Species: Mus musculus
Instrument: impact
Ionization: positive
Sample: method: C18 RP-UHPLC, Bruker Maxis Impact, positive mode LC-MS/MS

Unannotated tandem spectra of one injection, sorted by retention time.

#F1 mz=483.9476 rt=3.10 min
84.043 (128) | 84.079 (144) | 86.094 (208) | 110.069 (92) | 127.083 (92)
129.099 (999) | 130.047 (402) | 136.072 (141) | 141.099 (126) | 147.073 (364)
155.080 (131) | 169.094 (137) | 170.056 (98) | 215.135 (251) | 240.130 (145)
260.156 (106) | 272.155 (125) | 439.739 (146)

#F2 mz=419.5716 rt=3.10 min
84.079 (616) | 86.094 (771) | 104.052 (137) | 127.083 (148) | 129.099 (999)
132.097 (160) | 136.071 (215) | 155.079 (212) | 157.130 (183) | 172.112 (615)
197.161 (373) | 198.120 (185) | 209.089 (307) | 214.187 (266) | 217.132 (796)
226.115 (701) | 246.118 (136) | 400.246 (217)

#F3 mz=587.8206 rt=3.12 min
86.094 (596) | 102.052 (473) | 110.069 (556) | 226.114 (794) | 231.119 (678)
244.088 (378) | 251.151 (394) | 294.140 (369) | 355.155 (800) | 422.256 (426)
431.922 (412) | 488.792 (418) | 491.310 (454) | 506.957 (343) | 519.306 (999)
549.637 (849) | 549.970 (860) | 550.304 (463)

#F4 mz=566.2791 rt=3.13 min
86.094 (597) | 110.069 (364) | 129.099 (999) | 131.114 (300) | 136.072 (983)
156.073 (398) | 165.052 (400) | 182.077 (663) | 215.135 (619) | 239.098 (321)
239.146 (317) | 240.130 (460) | 242.145 (260) | 263.134 (405) | 356.148 (299)
373.168 (386) | 484.197 (296) | 492.734 (361)

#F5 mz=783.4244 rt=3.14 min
229.114 (256) | 244.088 (368) | 246.140 (329) | 355.154 (390) | 454.221 (242)
519.306 (285) | 549.638 (524) | 549.972 (431) | 550.304 (263) | 582.992 (283)
646.877 (723) | 647.378 (543) | 701.713 (266) | 739.723 (315) | 740.058 (386)
777.751 (316) | 778.084 (269) | 783.424 (999)

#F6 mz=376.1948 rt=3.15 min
70.063 (207) | 84.042 (443) | 84.078 (231) | 86.094 (527) | 110.068 (999)
120.078 (276) | 129.099 (799) | 136.073 (179) | 166.057 (137) | 176.114 (313)
179.067 (113) | 196.093 (154) | 197.124 (392) | 226.078 (112) | 226.114 (252)
235.116 (144) | 244.124 (142) | 263.133 (587)

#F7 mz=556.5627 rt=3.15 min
70.064 (134) | 86.094 (218) | 115.084 (158) | 129.099 (535) | 136.072 (182)
169.129 (203) | 173.125 (999) | 175.115 (178) | 198.119 (234) | 201.118 (226)
216.094 (213) | 216.130 (156) | 226.114 (466) | 233.124 (135) | 354.208 (189)
383.196 (393) | 400.223 (464) | 425.243 (179)

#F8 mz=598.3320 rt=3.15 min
129.098 (150) | 141.062 (183) | 158.089 (893) | 159.089 (83) | 175.115 (97)
183.146 (414) | 186.084 (999) | 187.086 (134) | 199.104 (77) | 211.141 (220)
226.114 (240) | 244.125 (143) | 268.124 (141) | 285.150 (551) | 312.187 (181)
456.260 (210) | 456.761 (89) | 583.308 (97)

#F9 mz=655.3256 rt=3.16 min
84.042 (365) | 86.094 (453) | 102.052 (252) | 110.068 (622) | 129.099 (999)
132.099 (437) | 136.072 (240) | 166.058 (470) | 197.123 (266) | 201.101 (300)
223.152 (454) | 226.114 (349) | 229.095 (340) | 234.119 (350) | 243.128 (519)
244.124 (807) | 251.146 (828) | 338.177 (310)

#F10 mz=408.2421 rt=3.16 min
70.063 (168) | 84.078 (119) | 86.094 (908) | 120.078 (974) | 129.099 (321)
130.047 (188) | 136.072 (479) | 148.057 (402) | 165.051 (150) | 169.130 (999)
170.133 (118) | 182.078 (202) | 197.124 (496) | 199.176 (497) | 217.127 (169)
227.099 (146) | 295.160 (127) | 326.166 (362)

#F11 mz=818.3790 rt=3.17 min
120.078 (60) | 169.130 (165) | 197.124 (183) | 217.129 (143) | 245.124 (197)
249.105 (194) | 326.165 (320) | 346.170 (130) | 396.169 (84) | 423.216 (64)
457.200 (59) | 475.210 (138) | 493.220 (877) | 494.224 (232) | 570.282 (86)
622.260 (141) | 671.327 (78) | 818.378 (999)

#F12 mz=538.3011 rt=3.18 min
84.042 (116) | 84.079 (95) | 86.094 (188) | 101.068 (91) | 129.099 (999)
130.047 (505) | 130.103 (86) | 136.072 (396) | 147.073 (645) | 169.093 (82)
200.136 (213) | 207.109 (159) | 240.129 (111) | 260.155 (150) | 427.246 (59)
439.742 (63) | 495.291 (74) | 503.784 (63)

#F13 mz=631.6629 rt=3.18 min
70.063 (118) | 129.099 (495) | 136.072 (496) | 147.073 (116) | 169.094 (91)
183.146 (193) | 200.135 (157) | 211.140 (242) | 227.099 (108) | 233.124 (999)
234.126 (147) | 240.131 (112) | 261.118 (703) | 262.121 (126) | 424.178 (332)
425.181 (111) | 448.743 (168) | 495.215 (156)

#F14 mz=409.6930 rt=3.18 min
70.064 (226) | 84.042 (162) | 84.078 (89) | 86.094 (107) | 102.052 (95)
120.078 (866) | 121.081 (103) | 129.098 (195) | 130.047 (269) | 136.074 (164)
148.057 (365) | 169.130 (999) | 170.134 (131) | 181.094 (107) | 197.124 (570)
209.087 (97) | 217.130 (153) | 326.167 (402)

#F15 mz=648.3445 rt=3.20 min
105.063 (185) | 173.125 (144) | 199.068 (125) | 201.119 (150) | 215.135 (134)
216.094 (999) | 233.145 (332) | 268.088 (127) | 285.114 (877) | 286.109 (125)
302.165 (181) | 303.125 (772) | 398.196 (346) | 415.248 (124) | 416.207 (131)
499.242 (115) | 517.253 (177) | 648.344 (134)

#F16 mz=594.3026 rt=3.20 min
86.094 (67) | 136.072 (999) | 137.076 (94) | 148.057 (58) | 171.109 (64)
193.093 (45) | 221.088 (55) | 249.155 (123) | 261.140 (213) | 262.142 (31)
277.149 (61) | 306.175 (28) | 334.170 (344) | 335.173 (67) | 419.258 (65)
424.200 (25) | 447.252 (40) | 594.303 (44)

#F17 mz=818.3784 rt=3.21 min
120.078 (83) | 169.130 (209) | 197.124 (243) | 217.129 (176) | 245.124 (271)
249.105 (253) | 326.165 (421) | 346.169 (164) | 396.168 (112) | 423.215 (79)
475.210 (157) | 493.221 (999) | 494.224 (274) | 542.286 (66) | 570.281 (85)
622.261 (160) | 671.328 (86) | 818.378 (996)

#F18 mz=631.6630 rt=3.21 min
86.094 (216) | 129.100 (521) | 136.072 (548) | 159.089 (144) | 183.145 (778)
211.140 (999) | 212.144 (146) | 233.124 (631) | 242.145 (169) | 261.118 (529)
292.123 (512) | 293.108 (453) | 310.133 (476) | 324.223 (159) | 339.197 (441)
424.179 (200) | 452.278 (208) | 520.267 (483)

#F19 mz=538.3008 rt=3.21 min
70.064 (151) | 84.043 (227) | 86.095 (509) | 101.068 (159) | 110.068 (278)
129.099 (999) | 130.046 (262) | 131.115 (168) | 132.099 (210) | 136.072 (451)
147.072 (290) | 173.126 (158) | 183.145 (165) | 211.141 (165) | 217.129 (160)
219.131 (161) | 245.122 (165) | 427.246 (421)

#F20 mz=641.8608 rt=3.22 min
70.064 (29) | 129.099 (40) | 130.047 (40) | 147.073 (242) | 173.125 (145)
201.120 (79) | 216.094 (45) | 216.130 (37) | 227.098 (73) | 244.125 (999)
245.127 (125) | 303.124 (27) | 398.196 (20) | 416.206 (22) | 440.241 (24)
503.237 (33) | 631.329 (24)

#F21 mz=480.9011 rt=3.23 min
70.065 (211) | 84.042 (231) | 84.079 (252) | 86.094 (402) | 110.068 (820)
120.078 (669) | 129.099 (999) | 130.047 (481) | 136.072 (392) | 147.074 (221)
181.058 (239) | 199.104 (215) | 217.078 (626) | 217.129 (502) | 226.114 (182)
227.098 (220) | 245.072 (425) | 245.125 (240)

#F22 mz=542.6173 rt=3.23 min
84.042 (435) | 86.094 (928) | 101.068 (364) | 110.069 (402) | 120.077 (312)
129.099 (698) | 131.115 (543) | 132.099 (999) | 173.125 (534) | 217.128 (634)
219.130 (877) | 242.145 (471) | 245.124 (486) | 316.161 (307) | 427.246 (435)
476.264 (386) | 476.767 (308) | 494.262 (299)

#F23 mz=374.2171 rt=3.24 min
70.064 (148) | 84.043 (85) | 84.079 (218) | 86.094 (171) | 115.084 (133)
119.046 (99) | 120.078 (472) | 129.099 (999) | 130.104 (83) | 132.099 (121)
136.072 (813) | 197.124 (134) | 210.156 (160) | 253.161 (177) | 254.147 (90)
256.162 (116) | 292.160 (191) | 340.180 (125)

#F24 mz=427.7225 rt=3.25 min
84.043 (127) | 86.095 (92) | 112.084 (138) | 119.046 (98) | 120.078 (388)
132.099 (154) | 136.073 (999) | 137.075 (99) | 157.105 (330) | 197.125 (115)
240.141 (288) | 242.145 (107) | 257.168 (289) | 268.136 (119) | 285.162 (506)
387.206 (119) | 404.233 (666) | 405.236 (152)

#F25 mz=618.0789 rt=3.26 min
70.064 (147) | 86.095 (257) | 115.084 (176) | 129.099 (442) | 169.131 (200)
173.125 (999) | 198.120 (228) | 201.119 (260) | 216.094 (284) | 216.130 (170)
226.114 (635) | 233.124 (158) | 354.207 (240) | 356.186 (130) | 425.245 (271)
524.310 (173) | 530.284 (127) | 539.998 (308)

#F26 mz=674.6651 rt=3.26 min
84.042 (344) | 86.094 (383) | 102.053 (323) | 110.069 (558) | 129.099 (528)
132.099 (719) | 197.125 (392) | 201.101 (597) | 229.097 (727) | 243.129 (999)
437.207 (625) | 502.242 (298) | 508.243 (423) | 511.248 (412) | 559.773 (345)
587.294 (360) | 625.291 (388) | 636.301 (400)

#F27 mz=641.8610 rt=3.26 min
84.079 (144) | 86.094 (180) | 120.078 (171) | 129.099 (511) | 130.047 (135)
136.074 (236) | 147.073 (293) | 166.082 (138) | 173.125 (259) | 185.162 (112)
201.120 (128) | 215.134 (225) | 216.131 (106) | 226.114 (115) | 243.128 (292)
244.124 (999) | 245.126 (192) | 302.166 (167)

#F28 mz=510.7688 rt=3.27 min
70.064 (161) | 86.094 (164) | 102.053 (150) | 110.069 (533) | 115.084 (134)
120.079 (131) | 129.099 (325) | 136.072 (138) | 155.090 (243) | 226.114 (343)
249.094 (137) | 266.120 (415) | 305.129 (141) | 323.139 (341) | 355.155 (183)
408.229 (365) | 436.224 (999) | 437.228 (356)

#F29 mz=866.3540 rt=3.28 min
136.073 (171) | 185.089 (47) | 205.093 (73) | 224.099 (46) | 242.109 (113)
285.151 (85) | 313.145 (318) | 314.148 (49) | 350.129 (76) | 499.216 (60)
517.232 (999) | 518.235 (288) | 519.238 (52) | 662.267 (175) | 663.270 (64)
680.292 (114) | 681.296 (47) | 866.354 (142)

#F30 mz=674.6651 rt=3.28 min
84.043 (365) | 86.094 (647) | 102.052 (359) | 110.069 (651) | 129.099 (719)
132.099 (889) | 153.099 (337) | 197.125 (435) | 201.101 (674) | 229.096 (782)
243.129 (999) | 419.198 (339) | 437.209 (603) | 508.243 (498) | 511.246 (387)
559.772 (370) | 625.293 (364) | 636.298 (340)

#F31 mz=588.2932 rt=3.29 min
70.064 (99) | 120.078 (78) | 129.099 (56) | 166.083 (311) | 169.130 (924)
170.133 (92) | 181.094 (173) | 197.125 (705) | 198.127 (94) | 209.088 (240)
263.134 (999) | 264.137 (174) | 298.172 (43) | 326.165 (574) | 327.169 (98)
374.165 (92) | 392.175 (94) | 588.293 (208)

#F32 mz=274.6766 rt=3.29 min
70.064 (307) | 86.094 (999) | 112.084 (490) | 115.084 (224) | 116.068 (198)
120.077 (348) | 156.109 (159) | 158.089 (293) | 166.082 (116) | 175.115 (923)
185.100 (269) | 194.114 (139) | 211.142 (113) | 246.109 (132) | 253.162 (599)
262.151 (121) | 263.136 (146) | 271.171 (210)

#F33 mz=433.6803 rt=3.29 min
130.062 (100) | 132.078 (84) | 136.073 (855) | 144.076 (85) | 146.057 (373)
147.041 (311) | 157.094 (89) | 159.088 (317) | 167.079 (122) | 185.088 (118)
188.067 (999) | 189.070 (145) | 204.098 (190) | 205.094 (145) | 224.098 (201)
242.109 (192) | 285.150 (101) | 292.197 (124)

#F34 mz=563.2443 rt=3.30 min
86.095 (28) | 120.079 (999) | 121.082 (96) | 136.074 (838) | 137.077 (79)
165.052 (37) | 175.088 (26) | 182.079 (158) | 203.083 (36) | 207.110 (719)
208.113 (90) | 235.105 (286) | 236.108 (44) | 283.141 (117) | 284.144 (25)
311.136 (26) | 329.146 (342) | 330.149 (77)

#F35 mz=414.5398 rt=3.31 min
70.064 (184) | 84.044 (263) | 84.079 (214) | 86.095 (377) | 102.053 (191)
110.070 (999) | 120.078 (344) | 129.100 (922) | 136.037 (299) | 136.074 (244)
139.047 (210) | 176.115 (257) | 181.059 (319) | 197.127 (180) | 215.137 (172)
217.080 (449) | 226.116 (214) | 263.137 (918)

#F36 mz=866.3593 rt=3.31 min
136.073 (181) | 185.090 (48) | 205.095 (73) | 224.101 (48) | 242.111 (112)
285.153 (86) | 313.148 (310) | 314.150 (51) | 350.130 (79) | 499.219 (59)
517.235 (999) | 518.238 (284) | 519.240 (48) | 634.277 (41) | 662.271 (158)
663.275 (59) | 680.297 (104) | 866.359 (127)

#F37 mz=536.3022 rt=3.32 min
86.095 (554) | 129.100 (485) | 131.116 (999) | 132.100 (135) | 136.073 (999)
197.126 (113) | 208.094 (279) | 214.152 (163) | 216.132 (112) | 225.121 (329)
226.151 (124) | 242.147 (902) | 243.149 (133) | 246.121 (127) | 247.105 (237)
264.131 (166) | 295.162 (401) | 405.210 (246)

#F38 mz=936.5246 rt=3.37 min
129.103 (74) | 173.130 (122) | 201.125 (83) | 226.120 (124) | 354.217 (185)
425.255 (88) | 515.287 (224) | 524.325 (108) | 730.416 (85) | 732.438 (211)
732.942 (157) | 733.442 (77) | 781.974 (266) | 782.476 (222) | 782.976 (107)
843.501 (102) | 884.473 (64) | 936.524 (999)

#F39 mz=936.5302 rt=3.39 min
129.104 (182) | 173.130 (261) | 201.126 (138) | 226.122 (205) | 354.220 (317)
425.258 (176) | 524.327 (192) | 730.422 (154) | 732.443 (293) | 732.945 (250)
733.447 (127) | 781.979 (381) | 782.482 (314) | 782.981 (165) | 843.507 (188)
933.064 (183) | 933.567 (109) | 936.529 (999)

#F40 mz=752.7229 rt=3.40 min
86.098 (317) | 102.056 (177) | 110.072 (232) | 129.103 (350) | 136.077 (429)
165.057 (283) | 182.084 (999) | 203.087 (253) | 215.143 (173) | 229.104 (243)
243.112 (271) | 253.122 (462) | 372.158 (182) | 437.223 (170) | 508.261 (189)
625.316 (180) | 710.368 (205) | 710.867 (187)

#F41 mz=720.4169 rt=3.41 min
70.067 (192) | 84.046 (216) | 101.073 (272) | 129.105 (363) | 169.137 (185)
173.133 (999) | 198.129 (192) | 200.108 (749) | 201.092 (753) | 201.128 (397)
216.104 (200) | 218.119 (393) | 226.124 (601) | 354.223 (533) | 425.263 (407)
470.789 (205) | 524.333 (335) | 706.380 (211)

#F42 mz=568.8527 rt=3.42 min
70.067 (80) | 120.083 (191) | 129.105 (128) | 133.063 (80) | 136.079 (336)
197.133 (102) | 198.129 (82) | 213.092 (174) | 226.125 (406) | 230.120 (999)
231.122 (107) | 242.156 (219) | 243.142 (208) | 260.168 (71) | 283.152 (199)
339.213 (226) | 468.258 (377) | 469.262 (100)

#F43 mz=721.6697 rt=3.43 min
70.067 (201) | 84.046 (209) | 101.073 (293) | 129.105 (410) | 169.137 (243)
173.133 (999) | 198.129 (198) | 200.108 (746) | 201.092 (741) | 201.128 (400)
216.103 (219) | 218.119 (383) | 226.124 (667) | 354.223 (568) | 425.263 (444)
470.789 (202) | 524.333 (355) | 706.379 (218)

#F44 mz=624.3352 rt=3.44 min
84.046 (27) | 86.098 (51) | 101.073 (28) | 110.074 (40) | 129.105 (47)
132.105 (53) | 173.133 (28) | 217.088 (80) | 217.140 (36) | 219.140 (73)
245.084 (90) | 245.135 (26) | 393.982 (24) | 476.009 (23) | 478.002 (42)
540.022 (105) | 558.034 (37) | 622.047 (999)

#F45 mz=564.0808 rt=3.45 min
70.067 (448) | 86.098 (972) | 115.089 (297) | 129.105 (854) | 136.079 (365)
169.138 (999) | 175.094 (727) | 185.170 (835) | 197.134 (587) | 198.130 (325)
199.113 (282) | 200.109 (446) | 201.092 (419) | 203.092 (661) | 213.166 (305)
226.125 (694) | 354.226 (349) | 425.264 (373)

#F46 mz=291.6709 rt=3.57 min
70.064 (57) | 86.095 (56) | 103.053 (101) | 112.085 (108) | 115.085 (33)
120.079 (999) | 121.082 (90) | 143.080 (38) | 166.084 (38) | 185.101 (117)
194.115 (80) | 211.142 (60) | 217.132 (34) | 236.137 (33) | 253.163 (356)
254.165 (49) | 259.153 (92) | 270.188 (38)

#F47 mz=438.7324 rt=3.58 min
70.064 (65) | 84.079 (120) | 104.052 (63) | 129.100 (124) | 130.063 (72)
132.078 (76) | 144.078 (82) | 146.058 (302) | 159.089 (246) | 181.131 (73)
183.147 (107) | 188.068 (999) | 189.071 (122) | 205.095 (141) | 211.141 (52)
331.193 (52) | 374.236 (70) | 386.236 (68)

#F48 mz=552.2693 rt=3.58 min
84.043 (64) | 136.074 (999) | 137.077 (111) | 165.053 (121) | 182.079 (188)
183.147 (281) | 211.141 (155) | 231.121 (70) | 247.106 (105) | 268.163 (162)
292.127 (114) | 293.111 (155) | 299.136 (543) | 300.140 (115) | 327.131 (308)
351.200 (134) | 369.211 (70) | 519.311 (74)

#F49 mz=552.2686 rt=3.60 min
86.095 (92) | 110.069 (106) | 136.074 (999) | 137.077 (104) | 165.052 (131)
182.079 (165) | 183.147 (270) | 211.141 (146) | 231.122 (130) | 247.106 (91)
268.162 (175) | 292.126 (103) | 293.111 (129) | 299.136 (497) | 300.139 (113)
327.130 (253) | 351.199 (114) | 519.310 (111)

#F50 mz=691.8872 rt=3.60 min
86.095 (300) | 129.100 (654) | 226.116 (528) | 244.091 (274) | 355.157 (424)
435.266 (280) | 506.960 (296) | 519.310 (453) | 549.640 (623) | 549.975 (583)
550.309 (391) | 582.663 (291) | 582.996 (274) | 632.884 (285) | 646.882 (999)
647.384 (783) | 647.883 (349) | 662.391 (413)

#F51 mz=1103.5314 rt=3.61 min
183.147 (38) | 268.163 (54) | 299.136 (54) | 327.131 (119) | 351.199 (37)
369.210 (81) | 426.198 (60) | 497.266 (98) | 636.332 (40) | 660.328 (69)
661.324 (37) | 678.339 (999) | 679.342 (357) | 680.344 (78) | 777.406 (94)
794.400 (52) | 922.458 (42) | 1103.531 (334)

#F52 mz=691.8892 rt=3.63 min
86.095 (270) | 129.101 (443) | 226.116 (440) | 244.090 (326) | 322.185 (270)
355.158 (445) | 435.267 (282) | 519.311 (480) | 549.641 (611) | 549.975 (651)
550.309 (391) | 582.998 (328) | 583.334 (239) | 632.884 (325) | 646.883 (999)
647.384 (720) | 647.884 (280) | 662.394 (484)

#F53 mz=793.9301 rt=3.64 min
120.079 (295) | 129.101 (301) | 136.074 (189) | 183.147 (401) | 211.142 (226)
244.127 (217) | 292.127 (628) | 293.111 (581) | 310.137 (490) | 339.199 (360)
478.226 (202) | 520.273 (560) | 521.275 (172) | 568.324 (172) | 582.321 (166)
591.310 (255) | 702.890 (160) | 793.929 (999)

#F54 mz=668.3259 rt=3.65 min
70.065 (39) | 120.080 (107) | 136.074 (165) | 199.106 (286) | 200.109 (31)
227.101 (470) | 228.104 (58) | 243.133 (191) | 244.136 (26) | 261.143 (96)
283.143 (169) | 284.146 (35) | 311.138 (54) | 340.186 (52) | 358.196 (999)
359.199 (211) | 360.201 (25) | 521.259 (44)

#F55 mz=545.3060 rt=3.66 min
130.064 (88) | 132.080 (78) | 159.091 (999) | 160.094 (120) | 170.059 (382)
183.112 (66) | 187.086 (185) | 200.138 (90) | 204.112 (350) | 215.116 (112)
225.101 (71) | 287.149 (88) | 298.117 (278) | 299.120 (61) | 315.144 (416)
316.146 (85) | 341.217 (70) | 414.211 (61)

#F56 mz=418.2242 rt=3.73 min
84.042 (90) | 86.094 (154) | 101.069 (31) | 102.052 (44) | 119.046 (29)
129.063 (37) | 132.099 (100) | 136.072 (999) | 137.076 (98) | 143.114 (30)
171.109 (66) | 193.093 (88) | 197.124 (123) | 221.087 (41) | 242.145 (48)
243.130 (138) | 249.154 (48) | 334.171 (102)

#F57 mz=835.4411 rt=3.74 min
136.072 (726) | 240.093 (183) | 242.145 (172) | 243.130 (363) | 258.103 (139)
260.155 (268) | 334.170 (936) | 335.173 (181) | 371.186 (270) | 372.174 (131)
389.196 (240) | 419.258 (207) | 447.252 (204) | 463.210 (249) | 548.298 (154)
576.292 (351) | 704.348 (252) | 835.440 (999)

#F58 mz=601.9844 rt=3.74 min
70.064 (303) | 72.078 (221) | 86.094 (278) | 120.078 (734) | 129.099 (927)
136.073 (282) | 143.114 (434) | 166.083 (404) | 169.130 (402) | 171.110 (252)
185.161 (344) | 188.065 (260) | 199.104 (408) | 217.129 (999) | 226.114 (282)
227.099 (810) | 245.123 (375) | 326.165 (375)

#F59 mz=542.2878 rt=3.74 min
70.064 (84) | 86.093 (158) | 120.077 (999) | 121.080 (111) | 129.100 (384)
136.072 (215) | 141.098 (93) | 143.115 (80) | 183.145 (82) | 186.121 (93)
199.105 (186) | 217.130 (326) | 219.144 (373) | 227.098 (437) | 234.139 (95)
245.122 (105) | 247.139 (185) | 326.165 (148)

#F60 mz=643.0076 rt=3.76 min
86.094 (170) | 136.071 (999) | 155.077 (304) | 175.113 (199) | 183.143 (319)
211.138 (182) | 240.164 (135) | 249.153 (600) | 266.107 (168) | 268.158 (242)
277.146 (154) | 292.121 (118) | 310.204 (120) | 351.193 (334) | 379.188 (152)
464.740 (236) | 465.241 (145) | 530.326 (242)
